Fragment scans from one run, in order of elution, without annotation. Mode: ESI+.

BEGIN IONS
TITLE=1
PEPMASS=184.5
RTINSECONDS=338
109.0 8
127.8 6
154.7 30
155.6 100
156.7 13
165.9 9
166.7 44
169.5 12
182.9 17
184.6 9
END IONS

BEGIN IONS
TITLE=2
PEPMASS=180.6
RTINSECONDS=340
97.7 13
102.6 17
106.7 11
119.7 14
135.0 20
137.9 19
148.4 52
162.7 100
166.5 35
180.8 51
END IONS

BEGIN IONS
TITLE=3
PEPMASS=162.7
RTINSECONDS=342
104.8 36
106.6 62
118.7 48
120.3 14
130.6 39
131.7 45
136.0 13
144.4 67
148.6 52
163.0 100
END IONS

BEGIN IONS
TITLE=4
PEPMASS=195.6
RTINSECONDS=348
88.6 39
113.3 17
132.7 29
148.4 27
162.8 100
163.7 75
176.5 27
179.0 27
179.9 29
181.4 60
END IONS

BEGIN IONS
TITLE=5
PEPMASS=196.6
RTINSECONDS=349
112.9 20
162.7 9
163.6 100
164.7 9
178.8 7
180.1 5
181.3 63
182.4 10
196.2 11
196.9 8
END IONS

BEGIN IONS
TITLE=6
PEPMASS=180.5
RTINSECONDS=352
104.9 10
122.8 9
134.9 20
144.7 4
148.7 46
151.6 8
152.6 6
162.7 100
163.6 8
166.2 36
END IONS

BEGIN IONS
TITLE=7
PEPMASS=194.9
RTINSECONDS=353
130.6 14
132.5 48
159.7 30
162.3 83
162.9 6
166.7 58
176.1 22
179.4 100
180.4 62
194.7 38
END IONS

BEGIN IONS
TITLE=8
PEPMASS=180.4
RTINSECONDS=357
80.8 12
104.8 10
117.9 17
120.8 31
148.6 15
153.0 15
161.5 39
162.9 100
163.9 7
165.9 12
END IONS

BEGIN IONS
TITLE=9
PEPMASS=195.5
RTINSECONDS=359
88.6 26
125.9 12
132.8 23
150.8 15
162.7 42
163.4 100
166.5 14
176.5 16
180.7 38
181.4 55
END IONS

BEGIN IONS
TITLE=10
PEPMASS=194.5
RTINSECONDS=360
88.8 22
130.9 11
152.7 8
157.8 8
161.6 51
166.7 10
175.7 10
176.8 28
179.0 46
179.7 100
END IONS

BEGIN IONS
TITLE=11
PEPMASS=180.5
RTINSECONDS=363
122.9 26
139.1 10
147.7 24
148.9 32
149.6 16
152.8 12
162.1 35
162.8 100
166.6 15
180.9 37
END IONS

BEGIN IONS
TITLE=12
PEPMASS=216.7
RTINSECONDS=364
72.8 25
134.7 45
169.5 12
188.9 24
197.8 18
198.7 100
201.4 16
202.4 15
204.4 10
216.9 33
END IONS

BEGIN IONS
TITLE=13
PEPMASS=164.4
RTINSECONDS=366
89.5 23
131.1 49
131.7 29
133.5 45
135.7 34
136.6 27
146.7 42
149.6 92
150.5 100
164.2 28
END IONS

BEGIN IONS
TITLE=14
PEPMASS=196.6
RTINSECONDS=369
112.7 8
160.6 11
163.6 100
164.7 6
177.9 8
178.9 21
179.9 15
181.3 75
182.2 11
196.8 33
END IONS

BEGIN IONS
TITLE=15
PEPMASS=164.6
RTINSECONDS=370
58.2 13
100.3 16
102.9 16
117.6 34
131.7 72
132.5 38
133.6 31
145.8 17
149.6 93
150.6 100
END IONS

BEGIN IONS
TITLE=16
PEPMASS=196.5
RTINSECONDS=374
112.8 9
136.3 3
163.6 100
168.8 6
177.1 9
178.6 6
179.6 6
180.5 4
181.4 72
186.0 4
END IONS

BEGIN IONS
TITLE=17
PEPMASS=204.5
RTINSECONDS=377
92.7 20
114.6 11
144.8 4
168.9 20
171.8 4
176.3 6
186.6 100
189.5 3
190.9 3
204.8 22
END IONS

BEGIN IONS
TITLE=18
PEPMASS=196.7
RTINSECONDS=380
112.7 25
160.9 8
163.6 100
164.6 15
168.9 17
177.6 8
178.8 29
181.0 40
181.7 28
197.0 32
END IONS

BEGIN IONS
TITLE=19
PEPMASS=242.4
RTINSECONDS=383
129.5 43
148.9 34
164.9 46
186.4 16
188.8 25
196.7 53
198.8 44
206.3 16
214.4 27
224.5 100
END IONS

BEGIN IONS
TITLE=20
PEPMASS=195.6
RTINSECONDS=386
88.6 7
148.6 6
151.8 9
162.9 12
163.6 100
176.8 40
178.8 6
180.5 24
181.3 76
195.7 7
END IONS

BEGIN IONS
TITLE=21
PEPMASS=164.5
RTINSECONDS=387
89.7 34
104.9 25
131.8 12
132.8 87
135.8 20
146.0 19
148.1 18
149.4 89
150.4 100
164.2 40
END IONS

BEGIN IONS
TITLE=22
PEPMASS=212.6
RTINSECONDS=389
92.7 22
134.7 18
149.7 31
150.8 19
152.8 25
167.8 34
180.2 53
194.7 100
195.7 25
212.7 83
END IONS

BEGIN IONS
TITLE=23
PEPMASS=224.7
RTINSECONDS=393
123.0 25
177.7 23
180.8 100
182.5 23
192.3 29
196.5 42
197.2 21
198.2 27
206.9 57
214.3 23
END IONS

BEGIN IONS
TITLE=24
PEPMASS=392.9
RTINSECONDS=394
148.9 100
150.0 39
166.7 30
167.7 23
259.8 4
260.6 26
261.4 17
278.9 44
279.8 66
280.9 6
END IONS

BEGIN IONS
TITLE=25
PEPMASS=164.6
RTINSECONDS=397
104.7 18
119.5 16
131.5 25
132.6 47
133.5 56
146.6 57
149.5 70
150.5 100
153.1 16
164.9 17
END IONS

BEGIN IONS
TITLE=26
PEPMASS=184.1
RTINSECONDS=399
68.5 6
120.7 9
123.7 14
126.4 16
154.7 100
155.7 86
156.8 7
165.5 8
182.5 98
183.7 56
END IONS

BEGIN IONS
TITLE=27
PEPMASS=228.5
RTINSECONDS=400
130.3 7
151.0 21
182.3 7
195.3 23
209.4 5
210.6 100
228.9 29
END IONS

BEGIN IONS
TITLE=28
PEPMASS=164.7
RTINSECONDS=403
117.8 21
120.5 20
131.6 9
132.7 28
133.7 21
135.6 8
136.9 8
146.6 8
150.3 100
164.9 24
END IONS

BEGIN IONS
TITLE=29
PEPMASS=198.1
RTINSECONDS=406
85.6 26
112.7 24
122.8 16
127.7 18
149.9 52
162.7 37
167.6 34
170.9 71
180.8 20
198.0 100
END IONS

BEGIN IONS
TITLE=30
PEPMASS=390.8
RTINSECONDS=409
112.4 3
148.9 100
166.6 52
260.3 18
278.0 4
278.7 55
END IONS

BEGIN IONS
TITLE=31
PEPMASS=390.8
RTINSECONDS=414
112.5 3
148.9 100
162.8 3
166.7 46
259.9 10
260.6 9
278.6 72
END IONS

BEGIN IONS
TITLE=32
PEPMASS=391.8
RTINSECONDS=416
112.6 2
148.9 100
149.7 3
165.8 5
166.7 46
259.9 12
260.6 19
277.6 3
278.6 77
END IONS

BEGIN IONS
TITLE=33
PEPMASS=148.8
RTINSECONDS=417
72.6 9
93.0 20
104.6 29
116.6 94
120.6 17
123.8 8
130.0 55
130.8 23
134.4 100
148.9 97
END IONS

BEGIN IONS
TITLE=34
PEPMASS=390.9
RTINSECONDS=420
112.6 4
148.9 100
166.7 56
259.3 4
260.4 13
277.9 3
278.7 66
END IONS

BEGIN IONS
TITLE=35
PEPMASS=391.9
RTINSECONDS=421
112.4 3
148.9 100
166.7 57
258.5 4
260.0 13
260.6 13
278.6 93
END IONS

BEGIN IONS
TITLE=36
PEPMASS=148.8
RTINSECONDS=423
72.2 10
92.6 9
104.8 4
116.4 100
120.6 26
130.0 10
130.6 4
134.3 92
138.5 5
148.8 52
END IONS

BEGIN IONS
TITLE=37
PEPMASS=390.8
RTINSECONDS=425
112.5 2
148.9 100
166.7 52
260.4 18
278.7 71
END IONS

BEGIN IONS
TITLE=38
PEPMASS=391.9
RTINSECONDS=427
112.5 5
148.9 100
149.9 2
166.0 2
166.7 40
259.6 2
260.4 25
277.7 5
278.7 81
END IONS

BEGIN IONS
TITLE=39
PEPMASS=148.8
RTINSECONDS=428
61.6 15
104.5 9
116.6 100
120.8 18
124.1 7
130.8 12
131.8 8
133.8 29
134.5 70
148.9 86
END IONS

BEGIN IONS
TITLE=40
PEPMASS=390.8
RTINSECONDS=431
112.4 4
148.9 100
166.7 60
260.3 17
278.0 6
278.7 73
END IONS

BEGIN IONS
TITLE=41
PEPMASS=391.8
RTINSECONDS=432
112.5 4
148.9 100
149.9 3
166.1 3
166.7 33
259.3 2
260.3 24
278.6 78
END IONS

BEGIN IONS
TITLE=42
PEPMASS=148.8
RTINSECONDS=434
69.8 3
102.4 3
116.5 100
120.7 12
129.6 2
130.7 2
133.5 6
134.5 69
138.6 11
148.8 45
END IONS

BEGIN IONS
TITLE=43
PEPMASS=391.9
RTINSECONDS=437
112.5 6
148.9 100
149.7 4
166.7 46
259.4 5
260.4 24
278.6 97
END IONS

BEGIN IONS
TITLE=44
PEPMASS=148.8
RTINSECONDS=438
102.6 18
114.3 3
116.6 100
120.6 16
129.6 35
130.7 8
133.7 5
134.4 59
138.8 3
148.8 47
END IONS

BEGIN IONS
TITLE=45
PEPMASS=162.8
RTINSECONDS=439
88.8 35
100.7 20
104.8 28
105.7 7
106.7 25
130.8 20
145.2 25
147.5 6
148.5 100
162.7 88
END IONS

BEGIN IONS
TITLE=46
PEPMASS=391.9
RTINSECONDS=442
112.6 5
148.9 100
149.9 2
166.0 6
166.7 53
260.3 30
277.8 5
278.7 84
END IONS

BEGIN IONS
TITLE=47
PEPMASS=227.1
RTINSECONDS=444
96.2 8
113.9 11
134.8 12
136.6 10
172.5 8
180.8 9
190.7 47
194.8 12
200.3 15
208.7 100
END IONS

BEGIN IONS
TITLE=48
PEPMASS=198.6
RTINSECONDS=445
110.4 42
120.9 100
162.4 74
165.4 71
166.7 83
169.5 63
179.8 98
180.7 63
184.5 49
199.0 70
END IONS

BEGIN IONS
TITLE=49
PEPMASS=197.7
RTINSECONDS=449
112.8 64
119.2 11
137.0 17
161.0 17
162.4 20
163.7 13
164.6 21
168.6 12
178.4 100
197.9 43
END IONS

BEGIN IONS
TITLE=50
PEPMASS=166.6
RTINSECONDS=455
96.7 11
104.6 52
119.8 16
120.8 16
134.4 29
138.7 23
148.7 100
149.8 56
152.5 41
166.6 37
END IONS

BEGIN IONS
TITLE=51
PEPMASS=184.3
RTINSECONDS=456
98.8 9
127.7 9
139.9 10
154.6 52
155.6 100
157.7 10
165.7 17
166.8 17
171.3 10
182.8 18
END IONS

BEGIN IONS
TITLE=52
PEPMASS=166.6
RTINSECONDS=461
104.8 93
120.8 16
124.8 18
133.5 35
138.9 45
148.6 83
149.9 51
151.6 20
152.5 100
166.8 65
END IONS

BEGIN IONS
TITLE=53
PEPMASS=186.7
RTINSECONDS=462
83.6 13
114.8 16
127.8 12
150.8 27
154.7 73
158.6 26
167.8 26
168.8 100
172.5 15
187.1 16
END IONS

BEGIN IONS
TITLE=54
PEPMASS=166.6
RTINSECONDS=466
104.9 17
106.9 7
134.4 49
138.9 21
146.2 6
148.1 15
148.8 20
151.9 22
152.5 100
166.8 40
END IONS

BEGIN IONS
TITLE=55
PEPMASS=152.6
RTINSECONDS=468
82.8 5
92.8 43
106.6 9
120.6 19
124.7 12
134.1 22
134.7 100
138.7 16
152.9 41
END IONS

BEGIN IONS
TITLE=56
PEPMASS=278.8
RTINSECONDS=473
148.7 100
166.6 84
188.9 24
203.8 53
204.5 100
205.3 17
219.0 17
222.6 64
250.3 32
264.5 41
END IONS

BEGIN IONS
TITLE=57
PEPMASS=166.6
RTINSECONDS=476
80.8 11
104.9 32
119.9 83
122.7 13
133.4 32
134.6 63
148.7 100
151.2 26
152.5 54
167.0 54
END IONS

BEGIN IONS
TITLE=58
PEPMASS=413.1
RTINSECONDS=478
301.0 12
305.8 2
318.2 2
341.1 1
367.6 2
380.5 5
411.6 3
413.0 100
END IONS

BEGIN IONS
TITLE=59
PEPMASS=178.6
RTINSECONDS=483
104.8 49
147.1 21
149.7 43
150.9 30
159.5 37
160.7 100
162.6 19
163.5 79
164.6 9
178.7 22
END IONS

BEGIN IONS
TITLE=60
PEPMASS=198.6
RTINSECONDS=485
108.7 27
113.8 100
138.6 21
152.9 37
165.8 23
166.8 30
179.7 50
180.7 69
183.7 72
184.4 56
END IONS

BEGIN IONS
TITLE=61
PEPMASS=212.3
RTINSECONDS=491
135.7 8
149.6 22
176.8 11
179.6 4
183.8 56
193.7 16
194.7 100
197.9 21
201.7 18
212.1 42
END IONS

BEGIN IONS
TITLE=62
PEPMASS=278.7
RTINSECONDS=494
112.5 13
148.7 56
180.5 9
197.9 23
204.6 100
219.2 9
232.8 5
249.8 16
264.8 17
278.5 9
END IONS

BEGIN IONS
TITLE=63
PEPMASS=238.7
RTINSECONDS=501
118.8 7
124.6 9
162.7 100
163.6 7
176.1 7
206.4 10
216.6 12
220.7 14
223.6 21
238.6 30
END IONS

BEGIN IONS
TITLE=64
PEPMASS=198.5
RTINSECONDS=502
82.4 22
113.7 63
135.5 35
161.8 25
165.1 38
166.8 56
167.6 19
179.7 100
180.6 92
183.7 37
END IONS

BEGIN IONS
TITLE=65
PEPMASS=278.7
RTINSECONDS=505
148.8 88
166.6 43
199.7 9
204.5 100
222.8 36
232.4 11
250.5 14
268.4 9
276.9 15
278.6 15
END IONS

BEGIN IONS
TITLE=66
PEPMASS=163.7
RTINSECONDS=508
88.4 14
104.8 26
106.8 98
130.6 21
131.6 29
133.6 30
148.0 38
148.7 24
149.6 100
163.8 20
END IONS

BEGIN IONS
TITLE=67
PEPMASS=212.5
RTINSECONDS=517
99.7 10
120.7 15
129.6 23
142.6 21
152.1 11
174.1 14
176.6 12
184.1 14
194.8 100
212.6 20
END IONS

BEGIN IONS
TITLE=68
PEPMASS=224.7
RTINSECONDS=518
92.7 3
130.8 3
149.6 4
178.9 3
180.8 100
196.7 11
206.7 21
207.8 3
210.7 4
224.9 12
END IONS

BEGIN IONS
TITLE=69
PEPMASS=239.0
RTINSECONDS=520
100.6 18
120.4 9
138.5 23
152.8 10
162.2 32
162.8 100
178.9 11
196.2 9
220.5 10
224.7 9
END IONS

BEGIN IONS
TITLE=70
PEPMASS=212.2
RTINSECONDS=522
80.8 15
149.9 14
168.0 16
169.6 14
176.7 7
180.8 7
183.8 16
193.5 27
194.8 100
212.0 53
END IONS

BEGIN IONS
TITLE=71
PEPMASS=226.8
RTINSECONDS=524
82.8 17
113.8 20
154.5 38
168.7 40
180.8 20
190.6 36
194.7 21
197.0 19
207.6 35
208.6 100
END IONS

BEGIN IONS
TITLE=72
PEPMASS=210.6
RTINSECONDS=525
108.7 12
141.1 12
148.8 100
166.9 25
173.8 9
177.6 11
179.7 7
182.6 35
193.0 6
210.9 13
END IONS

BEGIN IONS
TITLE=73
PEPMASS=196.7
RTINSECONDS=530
69.8 13
112.8 24
156.6 13
163.5 100
164.6 47
168.9 21
178.8 49
180.7 14
181.4 66
196.9 59
END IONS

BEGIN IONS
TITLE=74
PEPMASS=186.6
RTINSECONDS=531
93.8 37
112.4 19
136.6 18
143.6 18
153.7 56
154.7 14
158.7 14
166.8 28
168.4 100
171.6 37
END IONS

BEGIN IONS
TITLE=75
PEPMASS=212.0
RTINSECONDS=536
82.9 36
97.1 68
121.9 30
146.8 100
148.0 63
149.8 52
176.9 18
184.0 32
194.6 95
212.0 29
END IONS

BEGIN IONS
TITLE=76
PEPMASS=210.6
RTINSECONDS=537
111.0 15
148.8 100
166.7 27
174.8 22
177.7 17
183.0 28
184.8 11
192.4 26
193.9 16
211.0 30
END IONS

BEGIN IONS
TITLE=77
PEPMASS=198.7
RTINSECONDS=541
85.8 15
112.6 17
120.8 33
156.7 21
162.1 47
166.6 100
179.6 21
180.7 88
181.3 32
199.1 45
END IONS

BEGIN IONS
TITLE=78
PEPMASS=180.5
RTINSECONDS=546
84.8 7
104.7 38
105.6 30
118.6 4
123.0 12
148.6 53
154.5 28
162.5 100
163.7 12
180.8 94
END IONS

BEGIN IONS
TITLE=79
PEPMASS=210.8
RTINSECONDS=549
135.9 12
148.7 100
166.1 8
166.8 38
174.7 23
178.6 30
182.8 38
192.8 22
193.7 12
202.3 12
END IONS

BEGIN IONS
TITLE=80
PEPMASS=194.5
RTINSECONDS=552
69.7 19
102.0 11
110.8 10
152.7 8
160.7 11
161.6 93
165.7 30
166.7 6
176.6 50
179.6 100
END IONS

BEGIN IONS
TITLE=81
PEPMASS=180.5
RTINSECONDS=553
80.7 15
99.1 11
148.7 100
159.6 15
161.6 24
162.8 96
163.4 11
166.0 15
166.7 9
180.9 26
END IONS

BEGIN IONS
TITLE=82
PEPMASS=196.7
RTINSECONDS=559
112.8 8
150.6 11
154.5 10
163.6 100
168.7 24
178.8 20
180.2 29
181.4 76
182.6 17
196.9 40
END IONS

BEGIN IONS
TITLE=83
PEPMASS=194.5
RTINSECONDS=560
121.8 12
125.9 9
148.8 13
150.7 7
161.6 100
162.4 7
166.7 8
176.8 13
179.5 89
180.6 12
END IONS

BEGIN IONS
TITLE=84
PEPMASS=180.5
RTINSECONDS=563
122.6 32
134.7 10
147.8 15
149.1 72
151.6 27
162.7 100
163.8 7
165.5 4
166.4 24
END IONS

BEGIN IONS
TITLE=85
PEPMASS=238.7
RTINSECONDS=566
122.9 9
132.5 6
162.8 100
176.6 12
186.6 12
202.7 10
206.3 25
220.6 11
221.7 13
238.4 28
END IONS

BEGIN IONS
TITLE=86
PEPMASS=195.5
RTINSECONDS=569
88.7 15
132.8 30
148.7 16
150.7 18
162.8 58
163.6 100
166.8 21
176.9 60
180.2 20
181.4 39
END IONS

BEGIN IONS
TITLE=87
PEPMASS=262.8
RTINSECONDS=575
79.6 22
138.8 60
189.9 72
226.9 57
230.8 46
234.5 38
244.3 100
263.0 89
END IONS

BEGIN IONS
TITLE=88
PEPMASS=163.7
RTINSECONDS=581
54.6 16
106.7 19
116.7 17
130.7 42
131.7 21
133.5 76
147.4 19
148.4 94
149.5 100
163.8 56
END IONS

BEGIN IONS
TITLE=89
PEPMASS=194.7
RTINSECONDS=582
129.6 10
138.7 8
161.6 67
162.6 36
175.8 15
176.7 76
179.4 100
180.3 27
183.9 12
194.8 22
END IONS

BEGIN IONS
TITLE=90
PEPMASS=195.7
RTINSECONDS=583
88.6 15
132.8 6
148.8 6
161.8 9
162.8 38
163.6 100
176.8 42
180.7 17
181.5 55
195.9 9
END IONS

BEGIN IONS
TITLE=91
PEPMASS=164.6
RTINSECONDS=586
104.9 35
105.5 13
117.3 19
119.6 21
131.7 52
132.7 67
133.7 24
146.9 45
149.6 100
150.3 37
END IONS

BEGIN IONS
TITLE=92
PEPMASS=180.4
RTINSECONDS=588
104.9 11
106.7 5
147.3 9
148.7 29
149.6 24
152.5 61
162.4 100
163.0 29
166.8 6
180.6 45
END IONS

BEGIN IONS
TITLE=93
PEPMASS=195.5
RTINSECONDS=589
150.6 25
161.6 19
162.7 100
163.7 32
176.9 37
177.7 26
179.2 42
180.5 26
181.4 44
184.1 16
END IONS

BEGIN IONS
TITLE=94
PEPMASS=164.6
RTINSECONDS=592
102.4 7
104.8 30
117.7 7
131.1 7
132.5 84
133.3 25
146.6 11
149.6 100
150.6 28
164.5 9
END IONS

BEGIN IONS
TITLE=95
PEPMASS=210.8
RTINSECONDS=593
83.4 21
133.0 17
148.0 15
148.9 100
166.8 89
182.6 21
186.6 17
192.8 56
196.3 9
211.0 53
END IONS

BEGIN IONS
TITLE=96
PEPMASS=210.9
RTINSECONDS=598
148.7 100
150.0 13
164.9 17
166.8 18
182.8 14
183.6 9
192.8 12
193.8 10
196.1 16
210.8 14
END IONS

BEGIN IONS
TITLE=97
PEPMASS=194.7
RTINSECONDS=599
132.5 10
147.8 10
151.7 12
152.8 17
158.9 19
161.5 69
166.8 25
176.6 19
179.4 100
180.2 24
END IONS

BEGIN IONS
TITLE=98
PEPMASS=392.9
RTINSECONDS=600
112.8 11
148.9 89
149.8 42
166.6 37
167.6 11
168.6 12
260.8 20
261.6 15
278.6 47
279.7 100
END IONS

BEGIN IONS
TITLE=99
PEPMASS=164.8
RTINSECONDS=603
105.4 29
119.6 20
120.7 36
131.7 24
132.6 100
136.3 28
146.7 24
149.5 57
150.6 93
154.5 16
END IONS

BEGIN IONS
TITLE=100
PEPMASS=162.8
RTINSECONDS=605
88.6 45
104.8 38
106.5 100
118.6 71
128.1 29
129.5 30
130.7 41
133.7 33
148.6 57
162.8 59
END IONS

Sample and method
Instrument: LCQ Advantage
Run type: medium control
Treatment: taurolithocholic acid (TLCA)
Title: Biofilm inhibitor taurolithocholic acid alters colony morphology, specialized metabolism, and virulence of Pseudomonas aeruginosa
